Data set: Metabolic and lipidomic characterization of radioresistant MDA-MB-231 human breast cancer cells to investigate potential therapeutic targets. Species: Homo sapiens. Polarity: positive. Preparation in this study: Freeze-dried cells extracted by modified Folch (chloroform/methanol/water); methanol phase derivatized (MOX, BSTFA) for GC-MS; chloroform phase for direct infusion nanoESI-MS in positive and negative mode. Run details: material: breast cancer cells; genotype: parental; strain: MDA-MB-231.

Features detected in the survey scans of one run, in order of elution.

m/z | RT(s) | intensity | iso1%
706.1 | 79 | 1.8e4 | -
776.6 | 79 | 1.7e4 | -
944.7 | 79 | 1.6e4 | -
828.3 | 79 | 1.6e4 | -
671.0 | 79 | 1.6e4 | -
782.6 | 80 | 3.2e4 | -
1009.0 | 80 | 3.1e4 | -
642.3 | 80 | 1.9e4 | -
537.2 | 80 | 1.7e4 | -
825.3 | 80 | 1.7e4 | -
1038.6 | 80 | 1.7e4 | -
1038.0 | 80 | 1.6e4 | -
563.2 | 80 | 3.0e4 | -
825.3 | 80 | 2.0e4 | -
1056.9 | 80 | 1.6e4 | -
625.3 | 80 | 1.6e4 | -
582.3 | 80 | 1.6e4 | -
1034.0 | 80 | 1.6e4 | -
822.7 | 80 | 2.4e4 | -
623.2 | 80 | 2.2e4 | -
794.6 | 80 | 2.0e4 | -
797.0 | 80 | 1.9e4 | -
782.2 | 80 | 1.9e4 | -
639.0 | 80 | 1.9e4 | -
832.1 | 80 | 1.8e4 | -
1056.6 | 80 | 1.8e4 | -
896.7 | 80 | 1.8e4 | -
823.1 | 80 | 2.3e4 | -
748.4 | 80 | 2.2e4 | -
612.7 | 80 | 2.0e4 | -
677.3 | 80 | 1.7e4 | -
770.5 | 80 | 1.6e4 | -
718.9 | 80 | 1.6e4 | -
730.4 | 80 | 1.6e4 | -
816.6 | 80 | 3.0e4 | -
564.2 | 80 | 2.4e4 | -
746.2 | 80 | 2.3e4 | -
735.6 | 80 | 2.1e4 | -
831.1 | 80 | 2.0e4 | -
641.4 | 80 | 2.0e4 | -
